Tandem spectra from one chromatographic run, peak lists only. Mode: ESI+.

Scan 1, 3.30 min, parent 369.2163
239.0462 3
247.9177 5
257.0590 3
275.0676 4
279.1155 3
351.2025 6
352.1836 3
355.9398 3
367.1987 49
369.2155 100

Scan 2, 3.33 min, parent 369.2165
100.9439 2
121.0771 2
139.0526 3
193.0711 2
211.0731 2
277.1525 2
322.1637 3
351.2028 5
367.2011 53
369.2169 100

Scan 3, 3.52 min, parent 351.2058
109.0732 5
130.0422 5
135.0208 5
152.0382 6
157.0777 5
159.0975 7
161.1115 5
349.1485 8
349.1893 22
351.2059 100

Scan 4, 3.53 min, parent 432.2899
87.0143 11
122.0786 8
124.0145 6
128.0480 45
146.0589 100
147.0626 12
246.1557 9
300.1671 7
318.1825 10
432.2864 11

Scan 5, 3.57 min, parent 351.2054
81.0434 5
241.0355 6
251.0155 7
275.1543 6
297.0286 11
307.0099 5
325.0257 28
333.1921 19
349.1864 21
351.2060 100

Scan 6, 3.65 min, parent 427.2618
157.0770 10
161.0409 9
179.0860 10
195.0973 11
197.1144 9
198.1683 9
225.1086 9
249.1465 13
425.2400 39
427.2608 100

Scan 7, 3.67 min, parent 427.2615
140.0438 5
184.0583 4
204.0468 4
235.1354 4
265.1449 5
287.1002 5
349.1600 6
367.1725 13
425.2419 21
427.2607 100

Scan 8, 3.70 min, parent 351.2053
109.0765 4
119.0633 5
130.9784 3
133.0781 4
154.1019 3
159.0597 3
325.0238 3
333.1928 5
349.1872 10
351.2053 100

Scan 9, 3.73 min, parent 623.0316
331.9437 11
393.9634 18
413.9703 13
415.9662 15
455.9842 19
475.9903 20
477.9854 31
540.0038 93
558.0141 31
623.0316 100

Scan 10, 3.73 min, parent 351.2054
79.0243 5
81.0401 6
107.0598 7
157.0789 6
202.0898 6
290.1389 5
333.1675 7
333.1964 6
349.1897 22
351.2047 100

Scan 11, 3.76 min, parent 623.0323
331.9442 12
393.9637 19
413.9713 12
415.9661 12
455.9808 18
475.9879 19
477.9843 34
540.0033 90
558.0135 31
623.0309 100

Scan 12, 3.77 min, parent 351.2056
91.0244 5
151.0527 5
153.0288 6
169.0741 4
183.0957 4
215.0927 5
280.9623 5
331.1800 7
349.1867 31
351.2052 100

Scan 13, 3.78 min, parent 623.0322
393.9636 22
413.9708 15
415.9658 15
455.9817 18
475.9879 20
477.9847 40
540.0037 93
541.0066 12
558.0148 32
623.0319 100

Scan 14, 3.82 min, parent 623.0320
393.9635 17
413.9696 10
415.9665 10
455.9821 17
475.9892 18
477.9851 31
540.0045 89
541.0086 9
558.0152 28
623.0330 100

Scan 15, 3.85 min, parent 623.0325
393.9627 14
413.9710 11
415.9666 12
455.9818 14
475.9888 17
477.9862 38
540.0038 90
541.0065 9
558.0162 25
623.0315 100

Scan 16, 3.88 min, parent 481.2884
105.0432 4
119.0607 3
120.0561 6
158.0975 2
166.0667 3
184.0553 2
285.0970 2
465.2877 4
479.2694 22
481.2886 100

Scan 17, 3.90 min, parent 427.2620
81.0407 7
184.0536 10
187.1336 7
195.0998 7
197.1131 9
267.1612 7
407.2953 9
409.2436 12
425.2431 31
427.2620 100

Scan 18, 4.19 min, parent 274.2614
70.0345 3
88.0474 6
102.0641 4
106.0599 8
212.2198 2
230.2322 3
256.2498 18
257.2536 3
274.2610 100

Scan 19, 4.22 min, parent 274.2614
70.0350 5
85.0732 1
88.0475 9
102.0645 3
106.0604 9
212.2211 2
230.2313 4
256.2494 19
257.2528 2
274.2608 100

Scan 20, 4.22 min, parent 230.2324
85.0715 4
130.9766 8
212.2219 29
213.2240 4
230.2315 100

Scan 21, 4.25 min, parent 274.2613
88.0467 11
91.0268 6
102.0664 3
106.0602 11
131.0594 5
212.2206 4
230.2355 5
256.2530 17
257.2568 5
274.2611 100

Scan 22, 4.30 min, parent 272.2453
86.0302 7
88.0471 5
100.0494 35
102.0624 4
133.0782 8
159.0966 6
254.2329 100
255.2420 14
256.2502 7
272.2446 17

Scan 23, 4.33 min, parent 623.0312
393.9642 19
413.9699 11
415.9662 11
455.9835 19
475.9910 20
477.9853 36
540.0049 84
541.0114 9
558.0153 28
623.0318 100

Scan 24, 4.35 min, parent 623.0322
331.9441 9
393.9633 21
413.9701 10
415.9660 11
455.9830 17
475.9883 20
477.9850 35
540.0035 86
558.0153 30
623.0316 100

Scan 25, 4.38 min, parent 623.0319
331.9444 11
393.9630 21
413.9703 13
415.9654 14
455.9839 17
475.9900 20
477.9851 33
540.0040 94
558.0163 33
623.0322 100

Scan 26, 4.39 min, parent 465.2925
104.0812 2
131.0257 2
147.0951 2
179.1218 1
184.0558 4
236.1332 5
268.1264 1
293.2067 2
463.2800 12
465.2925 100

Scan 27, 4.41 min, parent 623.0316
331.9446 11
393.9632 20
413.9716 14
415.9664 11
455.9838 19
475.9873 18
477.9864 34
540.0035 100
558.0146 32
623.0311 100

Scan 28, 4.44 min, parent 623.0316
331.9438 11
393.9633 21
413.9704 11
415.9667 11
455.9829 17
475.9880 19
477.9856 33
540.0027 87
558.0147 29
623.0315 100

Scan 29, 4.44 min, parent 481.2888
111.0614 1
155.0826 1
184.0559 2
209.0419 1
231.0807 1
301.1312 1
467.3025 1
479.2710 8
481.2881 100

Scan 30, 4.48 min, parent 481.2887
107.0618 5
121.0776 5
131.0644 5
184.0535 18
293.1994 4
309.1913 5
451.2722 9
465.3075 5
479.2721 78
481.2884 100

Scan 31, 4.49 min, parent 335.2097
81.0402 6
105.0448 6
107.0580 7
121.0779 14
195.1187 9
202.0924 8
205.1078 7
255.0505 6
333.1953 17
335.2090 100

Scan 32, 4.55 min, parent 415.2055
91.0266 3
103.0280 1
107.0592 11
108.0631 1
117.0453 2
119.0607 100
120.0640 10
133.0415 2
135.0569 15
136.0608 2

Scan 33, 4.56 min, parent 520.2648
88.0106 21
98.9570 19
121.0766 10
154.9886 12
173.0011 16
184.0551 25
261.2072 17
335.2494 100
336.2507 32
348.2467 18

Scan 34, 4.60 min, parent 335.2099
79.0245 5
107.0588 5
120.0581 5
137.0351 6
145.0772 4
176.1225 9
214.8990 4
221.0972 5
333.1635 8
335.2102 100

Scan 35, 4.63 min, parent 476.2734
81.0407 7
95.0582 7
98.9570 6
121.0749 9
133.0769 6
135.0939 7
304.2532 23
305.2540 6
335.2480 100
336.2538 22

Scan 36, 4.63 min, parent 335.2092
91.0267 7
93.0441 5
97.0724 5
105.0442 7
119.0571 5
176.1254 11
275.0861 5
277.1277 4
294.2294 8
335.2098 100

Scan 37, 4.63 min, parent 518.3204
86.0686 4
104.0806 15
124.9760 5
184.0545 100
185.0586 6
258.0963 2
335.2455 2
500.3098 4
501.3155 1
518.3201 16

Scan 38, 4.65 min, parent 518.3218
86.0676 5
104.0807 24
105.0841 1
124.9758 6
184.0546 100
185.0578 7
258.0961 3
335.2490 2
500.3104 5
518.3216 14

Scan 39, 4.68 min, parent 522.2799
81.0408 5
95.0583 7
104.0810 6
107.0602 4
109.0746 5
123.0915 4
184.0550 24
185.0581 7
337.2647 100
338.2675 25

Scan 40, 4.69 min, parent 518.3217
86.0680 6
104.0805 22
124.9754 5
184.0544 100
185.0585 7
335.2498 3
337.2631 27
338.2673 4
500.3130 5
518.3211 15

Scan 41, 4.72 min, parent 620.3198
186.0581 40
337.2641 34
393.9628 15
413.9721 10
415.9652 14
455.9830 18
475.9906 21
477.9846 39
540.0038 100
558.0143 31

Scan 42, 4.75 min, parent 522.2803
88.0105 9
95.0584 7
98.9572 9
106.0239 14
154.9883 13
173.0014 14
263.2230 12
337.2635 100
338.2671 26
350.2613 14

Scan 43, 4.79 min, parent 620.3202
168.0440 16
186.0572 100
337.2643 31
393.9629 15
415.9663 10
455.9833 11
475.9903 12
477.9850 27
540.0038 67
558.0159 18

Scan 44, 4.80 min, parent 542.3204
86.0685 8
146.9595 100
164.9734 5
184.0549 17
337.2649 62
338.2657 13
359.2456 5
483.2433 55
484.2511 14
542.3202 24

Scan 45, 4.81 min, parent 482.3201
86.0682 3
104.0803 20
124.9755 5
184.0543 100
185.0616 5
338.2674 16
405.1546 4
464.3105 9
479.2718 6
482.3180 14

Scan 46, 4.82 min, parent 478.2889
81.0412 4
95.0591 5
154.9880 5
216.0463 3
263.2224 5
306.2688 18
307.2691 3
337.2639 100
338.2683 22
339.2711 4

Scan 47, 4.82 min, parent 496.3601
144.0795 5
236.1340 100
237.1389 13
337.2644 10
439.2151 8
457.2280 48
458.2296 8
473.1932 5
478.3490 12
496.3604 36

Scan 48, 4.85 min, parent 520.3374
86.0677 4
104.0805 23
105.0840 2
124.9755 5
184.0545 100
185.0576 6
258.0960 3
337.2649 3
502.3261 5
520.3361 20

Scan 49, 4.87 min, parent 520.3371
86.0681 6
104.0804 23
124.9756 7
184.0544 100
185.0568 7
258.0955 3
337.2635 2
431.2714 4
502.3246 4
520.3357 13

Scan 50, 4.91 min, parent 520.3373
86.0692 5
104.0808 24
124.9766 5
184.0549 100
185.0559 8
337.2617 6
339.2828 13
431.2697 13
502.3244 7
520.3351 14

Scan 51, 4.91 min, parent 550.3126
69.0378 4
116.0457 11
119.0579 3
123.0930 4
176.0501 4
235.1129 4
337.2654 100
338.2660 18
465.2949 7
530.1359 4

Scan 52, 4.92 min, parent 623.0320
393.9640 19
413.9726 11
415.9660 12
455.9829 16
475.9899 18
477.9857 31
540.0049 79
541.0063 10
558.0148 30
623.0313 100

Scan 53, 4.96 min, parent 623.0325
393.9637 16
413.9702 11
415.9658 10
455.9847 13
475.9885 12
477.9856 29
540.0042 79
541.0081 9
558.0145 24
623.0322 100

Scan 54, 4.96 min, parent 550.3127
81.0412 3
116.0456 100
117.0492 5
134.0566 5
137.1096 3
337.2643 60
338.2690 12
339.2721 3
378.2914 5
550.3138 2

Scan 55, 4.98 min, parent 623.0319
331.9425 8
393.9627 14
413.9703 10
415.9696 10
455.9823 16
475.9899 14
477.9863 29
540.0043 79
558.0161 27
623.0313 100

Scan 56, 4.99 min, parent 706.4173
109.0744 2
184.0553 2
379.2372 2
391.2423 5
622.0258 3
644.0046 2
678.4147 2
703.4170 2
704.4603 2
706.4182 100

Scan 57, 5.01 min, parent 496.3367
86.0679 4
104.0808 19
124.9759 6
184.0543 100
185.0569 5
258.0959 3
313.2617 5
337.2626 3
478.3243 3
496.3359 13

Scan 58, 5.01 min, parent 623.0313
331.9461 9
393.9650 15
413.9707 10
455.9828 15
475.9900 16
477.9846 29
540.0035 81
541.0076 9
558.0154 28
623.0319 100

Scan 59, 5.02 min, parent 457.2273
105.0440 15
119.0614 15
120.9422 20
123.0930 15
161.1116 27
179.1269 18
194.9873 22
337.2643 100
338.2664 30
457.2302 16

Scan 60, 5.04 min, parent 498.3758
104.0814 2
144.0796 3
162.0933 3
184.0549 5
236.1343 100
237.1378 12
238.1376 2
480.3620 10
481.3685 3
498.3755 37

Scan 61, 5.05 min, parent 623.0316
393.9638 20
413.9720 13
415.9669 11
455.9829 17
475.9886 15
477.9857 32
540.0044 81
541.0070 10
558.0145 26
623.0314 100

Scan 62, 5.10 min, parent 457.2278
176.9724 21
194.9842 22
331.2190 10
335.1822 14
337.2609 43
338.2726 11
377.2625 11
439.2211 11
441.2916 11
457.2292 100

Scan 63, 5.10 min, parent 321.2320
109.0384 11
123.0563 28
135.0561 5
137.0740 4
149.0707 4
179.1243 100
180.1255 7
265.1634 19
319.2092 8
321.2315 30

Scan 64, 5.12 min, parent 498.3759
144.0790 7
184.0576 8
236.1344 100
237.1396 9
337.2677 3
480.3618 16
481.3734 5
495.2683 8
496.3075 6
498.3752 79

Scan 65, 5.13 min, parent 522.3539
104.0809 15
124.9757 7
184.0547 100
185.0562 12
433.2873 17
465.2944 6
481.2836 10
482.2915 5
483.3024 9
522.3513 8

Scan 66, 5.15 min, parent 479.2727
111.0612 3
184.0534 3
337.2561 3
369.1865 5
371.2113 25
372.2209 10
441.2965 3
463.2752 3
477.2110 4
479.2736 100

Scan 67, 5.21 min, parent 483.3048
86.0682 19
87.0713 3
199.0538 3
325.2041 53
326.2103 9
339.1844 2
465.2963 3
480.2903 4
481.2890 29
483.3041 100

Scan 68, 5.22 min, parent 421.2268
119.0612 6
146.9606 62
203.0283 10
221.0414 28
278.2068 5
321.1322 64
322.1363 13
333.1657 10
405.2698 6
421.2258 100

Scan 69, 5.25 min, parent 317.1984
109.0393 7
143.0649 7
146.9756 5
184.9621 4
196.0524 4
317.1976 100

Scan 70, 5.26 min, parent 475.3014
125.1094 12
161.0747 23
179.0869 100
180.0912 17
215.1256 25
233.1367 18
236.1354 99
237.1360 12
303.2230 40
456.3607 19

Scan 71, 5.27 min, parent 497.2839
229.0682 4
236.1332 4
325.2038 12
353.2019 12
354.2010 4
371.2117 58
372.2151 11
409.2863 24
410.2876 4
497.2841 100

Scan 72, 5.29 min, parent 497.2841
236.1343 100
353.2050 8
371.2121 12
409.2870 18
410.2859 11
477.2708 9
479.2729 18
482.3781 8
495.2633 34
497.2830 80

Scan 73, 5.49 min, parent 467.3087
173.0798 1
184.9652 1
209.0594 1
327.1494 1
449.2997 2
450.3015 2
451.3061 1
458.9720 1
465.2923 17
467.3081 100

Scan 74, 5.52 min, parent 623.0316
331.9445 10
393.9630 19
413.9711 11
415.9662 11
455.9827 15
475.9888 20
477.9848 29
540.0047 94
558.0148 29
623.0313 100

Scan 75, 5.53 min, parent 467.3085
125.0365 4
283.1175 5
464.2792 8
465.2950 55
467.3100 100

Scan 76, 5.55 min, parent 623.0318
393.9653 19
413.9699 15
415.9681 13
455.9833 17
475.9885 19
477.9858 39
540.0036 91
541.0078 11
558.0149 36
623.0317 100

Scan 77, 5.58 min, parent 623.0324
331.9446 11
393.9638 22
413.9716 12
415.9677 11
455.9826 17
475.9899 25
477.9848 33
540.0043 88
558.0153 30
623.0315 100

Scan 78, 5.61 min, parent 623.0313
393.9638 15
413.9688 10
415.9671 8
455.9833 13
475.9892 16
477.9863 27
540.0050 77
541.0068 8
558.0148 24
623.0305 100

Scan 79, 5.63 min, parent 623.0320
331.9464 9
393.9631 21
413.9723 10
415.9664 11
455.9825 15
475.9901 18
477.9851 34
540.0038 98
558.0155 27
623.0310 100

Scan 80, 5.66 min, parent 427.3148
69.0394 20
173.0755 17
175.0560 17
275.1507 35
285.1730 20
301.1681 56
301.2067 57
365.1862 15
425.2078 28
427.3136 100

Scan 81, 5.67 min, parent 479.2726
229.0690 8
230.0733 4
325.2032 23
353.1993 27
371.2124 77
372.2100 19
373.2092 5
477.2576 9
477.3104 11
479.2730 100

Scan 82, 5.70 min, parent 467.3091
95.0571 4
209.1166 5
367.2462 6
391.2957 12
408.3048 4
464.3387 4
465.1872 6
465.2466 8
465.2929 100
467.3092 65

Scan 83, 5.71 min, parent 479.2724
229.0694 6
325.2033 13
353.2014 13
354.2031 3
355.2143 9
371.2121 40
372.2149 15
463.2791 3
477.3139 3
479.2722 100

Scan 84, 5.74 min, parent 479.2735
229.0683 8
325.2060 16
326.2047 4
353.1993 21
354.2059 5
355.2119 3
371.2122 57
372.2134 17
477.2827 3
479.2732 100

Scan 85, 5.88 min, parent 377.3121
142.0548 10
149.1091 9
157.0802 100
158.0835 12
159.0958 56
171.0982 7
197.1138 8
251.1662 7
253.1821 7
377.3133 66

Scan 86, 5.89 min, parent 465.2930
299.0521 2
463.2806 10
465.2932 100

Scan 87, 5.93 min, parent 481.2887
355.2158 46
356.2196 12
357.2211 1
373.2282 1
481.2888 100

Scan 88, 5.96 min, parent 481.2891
355.2156 46
356.2199 10
357.2230 2
373.2278 3
374.2269 1
479.2801 1
479.3034 1
481.2889 100

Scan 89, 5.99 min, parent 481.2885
125.0703 3
355.2151 36
356.2177 13
479.3065 5
481.2889 100

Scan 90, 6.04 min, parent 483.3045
176.0429 1
256.2489 2
355.2157 3
357.2317 43
358.2381 12
359.2379 1
375.2439 3
422.2718 1
481.2918 7
483.3050 100

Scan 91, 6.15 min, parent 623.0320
331.9439 12
393.9635 17
413.9702 11
415.9680 10
455.9840 18
475.9901 20
477.9856 31
540.0039 92
558.0154 30
623.0321 100

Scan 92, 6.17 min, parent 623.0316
331.9466 11
393.9641 20
413.9709 12
415.9652 13
455.9851 21
475.9895 25
477.9862 41
540.0042 96
558.0148 30
623.0310 100

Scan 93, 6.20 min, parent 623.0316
331.9435 11
393.9630 19
413.9716 11
455.9823 16
475.9886 20
477.9843 31
540.0035 85
541.0042 13
558.0145 34
623.0316 100

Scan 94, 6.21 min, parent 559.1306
163.1257 3
184.9612 3
207.0160 3
223.0735 3
241.1463 3
320.0705 3
357.0586 2
559.1304 100

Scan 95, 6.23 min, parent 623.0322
331.9434 12
393.9648 18
413.9692 16
415.9663 14
455.9825 17
475.9883 21
477.9864 37
540.0037 93
558.0148 29
623.0317 100

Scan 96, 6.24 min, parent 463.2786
131.0222 1
355.2167 33
356.2198 8
357.2213 1
373.2232 1
463.2772 100

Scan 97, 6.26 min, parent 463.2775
131.0234 1
355.2154 35
356.2196 9
357.2301 1
373.2244 1
463.2775 100

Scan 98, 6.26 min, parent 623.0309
331.9431 9
393.9652 17
413.9696 12
455.9843 14
475.9912 12
477.9851 32
540.0031 84
541.0101 10
558.0140 23
623.0309 100

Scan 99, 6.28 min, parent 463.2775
131.0211 2
184.9656 1
299.0535 1
355.2176 31
356.2176 10
357.2186 1
373.2242 1
461.2510 1
461.3078 1
463.2770 100

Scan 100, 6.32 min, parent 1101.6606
553.3174 3
571.3090 8
699.3787 8
827.4872 5
955.5391 4
1099.6266 7
1101.6619 100

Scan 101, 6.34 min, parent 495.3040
81.0367 2
355.2162 31
356.2206 8
373.2323 2
396.2368 2
463.2752 2
495.3040 100

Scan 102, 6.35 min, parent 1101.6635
134.9812 5
192.9899 9
553.3268 6
699.3950 8
700.4006 6
955.5835 5
1099.6412 11
1101.6641 100

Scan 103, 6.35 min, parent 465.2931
133.9966 3
160.9908 3
357.2311 31
358.2326 9
375.2449 4
463.2846 14
465.2927 100

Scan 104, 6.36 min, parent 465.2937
131.0222 2
225.0292 2
281.0363 2
355.2169 2
356.2237 2
357.2311 40
358.2430 10
463.2831 7
465.2918 100

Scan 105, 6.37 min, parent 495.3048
184.9601 1
355.2172 27
356.2160 9
357.2173 1
391.2157 1
463.2798 3
493.3150 2
493.3464 2
495.3047 100

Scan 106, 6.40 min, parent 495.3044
172.0958 4
184.8755 4
221.0640 4
355.2164 56
356.2176 14
373.2309 5
493.2985 4
495.3039 100

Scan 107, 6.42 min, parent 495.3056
184.9604 3
355.2153 53
356.2213 14
373.2320 4
495.3057 100

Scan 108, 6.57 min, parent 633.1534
95.0579 3
162.0264 3
303.1116 4
357.0646 3
373.0858 3
631.4592 5
633.1497 100

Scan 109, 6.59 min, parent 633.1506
223.0477 1
225.0504 1
227.0252 2
242.9283 1
285.0096 1
357.0609 1
358.0558 1
631.3984 1
631.4933 1
633.1497 100

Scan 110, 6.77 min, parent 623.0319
331.9437 10
393.9634 21
413.9713 13
415.9674 14
455.9811 19
475.9909 21
477.9866 32
540.0034 100
558.0152 29
623.0325 97

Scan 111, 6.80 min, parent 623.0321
331.9465 9
393.9630 17
413.9700 9
415.9674 10
455.9828 15
475.9892 18
477.9861 29
540.0043 84
558.0131 28
623.0322 100

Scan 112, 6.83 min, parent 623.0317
393.9621 17
413.9713 13
415.9653 11
455.9828 17
475.9917 17
477.9853 32
540.0036 84
541.0043 11
558.0125 27
623.0311 100

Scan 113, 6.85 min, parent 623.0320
393.9638 26
413.9700 16
415.9666 16
455.9827 16
475.9894 22
477.9872 40
540.0040 92
541.0055 11
558.0127 27
623.0325 100

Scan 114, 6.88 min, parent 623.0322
331.9450 11
393.9643 23
413.9693 13
455.9829 16
475.9893 21
477.9857 44
540.0047 100
541.0050 11
558.0162 31
623.0312 100

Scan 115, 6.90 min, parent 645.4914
177.0911 3
184.9565 3
643.4728 2
645.4926 100

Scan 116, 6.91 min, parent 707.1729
86.0672 3
184.8758 2
299.0519 2
356.0677 3
357.0672 2
378.9975 2
439.2005 2
663.4587 2
705.4911 4
707.1725 100

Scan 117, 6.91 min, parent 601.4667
105.0411 2
164.9036 2
184.9595 2
242.9237 2
432.2411 3
437.2056 2
599.4332 2
599.4910 3
601.4639 100

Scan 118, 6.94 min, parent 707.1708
184.8674 1
299.0479 2
355.0676 1
357.0556 1
360.0142 1
361.0168 2
431.0826 2
705.4711 2
705.5098 2
707.1696 100

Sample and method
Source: Trametes versicolor
MS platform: impact HD
Run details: material: mushroom fruiting body tissue; extract: methanol; setting: wild collected, mushroom festival, rural
Project: Mount Pisgah Mushrooms 2019 Samples
Keywords: Mushrooms, Mount Pisgah
Accession: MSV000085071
